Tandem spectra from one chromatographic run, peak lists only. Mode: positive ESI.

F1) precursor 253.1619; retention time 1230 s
94.9197:5 100.9279:13 107.0124:11 108.9769:8 119.0160:4 120.9799:18 123.0171:7 125.0554:5 133.0903:9 134.9994:14 137.0635:19 139.0393:6 141.0500:6 147.0723:30 149.0889:18 151.0350:7 154.9865:8 161.0668:12 163.1100:22 164.9748:5 177.0634:19 179.2291:7 181.1025:16 182.9716:10 184.9853:12 191.1218:46 193.0754:7 195.0169:13 197.0810:9 201.0145:12 203.1358:100 207.0861:11 210.9683:9 219.2036:10 225.1399:8 235.0814:59

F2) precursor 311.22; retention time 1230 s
157.0406:3 174.8476:4 187.0555:2 197.1444:3 205.1192:2 209.1919:2 225.0279:3 228.9290:5 240.8717:2 252.0272:5 252.9734:4 265.0213:18 266.1183:2 267.0465:4 269.1598:3 275.1633:11 283.0174:7 293.0535:100 294.2808:4

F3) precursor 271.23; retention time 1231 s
147.1692:8 168.1608:2 173.1720:3 183.1650:3 189.1575:5 199.1293:3 201.1115:3 203.0521:18 207.1197:9 211.0899:7 215.0460:6 217.1776:3 225.0416:100 228.0831:3 229.0665:6 232.9716:2 235.1413:7 239.1086:4 243.0745:11 253.1148:77 254.1427:4

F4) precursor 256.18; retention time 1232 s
94.9353:37 96.0133:6 106.9723:9 109.0341:25 109.9696:8 116.9386:17 120.9745:8 130.0892:7 135.0947:23 137.1325:19 138.1530:11 147.1310:6 149.1555:23 151.0780:45 152.1112:44 163.1490:12 165.0907:16 168.9747:7 181.8695:8 186.1846:7 194.0448:6 196.9352:9 199.0697:14 203.0985:7 204.1604:14 205.1686:73 206.1229:80 211.1284:9 213.1319:8 214.0451:15 221.0688:15 228.1256:16 237.2646:26 238.0555:100 239.2178:40 256.1799:24

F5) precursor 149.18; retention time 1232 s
92.9262:22 105.1206:3 107.0014:100 107.8762:15 121.0506:84 131.0808:17 134.0552:4

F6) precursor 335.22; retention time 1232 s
177.0670:2 223.0530:10 247.1468:3 249.0839:3 250.2937:2 253.2327:2 261.1026:2 263.2997:2 271.0083:4 272.2206:2 273.2309:3 275.1129:3 281.0784:4 289.1222:15 291.2491:4 292.9829:2 299.0895:14 303.2726:3 307.1508:6 317.0767:100 318.1224:4

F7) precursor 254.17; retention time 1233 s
101.0375:12 102.0071:14 106.9775:19 108.0433:11 108.9774:11 121.1072:19 123.1093:11 135.1243:11 136.1393:11 138.1025:11 147.0823:20 148.1227:25 149.1259:11 150.0531:19 152.1475:11 154.9354:15 161.9875:12 164.1900:14 178.1912:8 180.0952:9 181.0314:17 181.9387:16 183.9322:15 191.2160:30 192.2090:27 195.0821:13 196.1061:10 197.1419:11 202.2024:14 203.1106:45 204.1487:100 205.1515:11 208.1738:15 226.0283:10 235.1576:25 236.1657:63

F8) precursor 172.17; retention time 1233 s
59.9516:5 71.9356:3 89.0081:7 116.1016:40 129.9998:100 130.9616:3 143.9926:3 153.9656:10 154.9945:3 157.0755:4

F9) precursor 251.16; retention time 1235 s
135.1530:2 139.0288:4 163.1265:7 177.0832:3 179.0877:4 181.0988:9 182.0032:100 183.0349:3 191.0625:19 195.0134:85 200.1535:6 201.1048:7 205.0773:16 233.0274:18

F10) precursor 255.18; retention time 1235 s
94.9869:13 107.0451:8 108.9642:21 112.9082:8 117.0129:14 121.0414:10 123.0119:9 124.8374:5 126.8264:6 132.9075:6 135.0499:26 137.1010:13 147.1453:7 149.1366:29 151.0822:48 157.0910:4 163.1210:15 165.1037:9 167.0902:11 179.2242:3 181.0686:11 183.1299:10 184.9775:11 195.1440:4 196.9416:4 199.0325:11 201.1163:4 203.1207:24 204.1862:10 205.1565:100 209.0942:7 213.0090:8 219.2529:6 227.1279:8 237.1237:86 240.0850:4

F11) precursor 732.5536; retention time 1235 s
322.8776:16 367.1814:42 416.1999:6 438.0794:25 442.1744:10 443.0374:22 475.9168:15 478.3761:6 481.3349:12 488.1184:12 493.1610:15 496.3153:12 509.1592:16 525.2919:8 528.2340:20 537.9949:11 568.2192:6 581.3074:6 600.3125:12 604.9495:4 605.6230:10 632.9561:8 650.6151:10 651.4019:20 668.9993:13 672.3826:5 674.6581:10 683.1924:8 687.9370:14 696.0970:8 697.1829:16 703.9608:6 713.2031:26 714.2526:100 715.3635:16 717.2542:10

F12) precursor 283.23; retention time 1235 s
128.0905:4 134.8596:2 138.8971:2 147.1849:2 149.0434:3 153.0519:2 155.0354:3 159.1085:3 165.1109:3 175.1964:2 187.0618:3 197.0286:8 198.9259:3 203.2412:3 211.2639:2 221.0855:3 223.2341:8 226.9690:5 228.1872:2 228.7816:2 237.1368:19 238.1202:2 238.9907:4 240.9892:8 242.1100:2 247.1123:12 249.1219:26 250.9419:2 255.2555:8 265.0879:100 266.0694:11 268.1238:3

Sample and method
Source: Ircinia campana
Acquired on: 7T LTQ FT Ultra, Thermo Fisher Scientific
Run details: method: reverse phase LC, positive ESI, FT-ICR; material: seawater dissolved organic matter extract; treatment: exhalent seawater; setting: near-shore hard bottom reef
Dataset: MetaboLights MTBLS281 - GNPS Sponge exhalent seawater contains a unique chemical profile of dissolved organic matter
Repository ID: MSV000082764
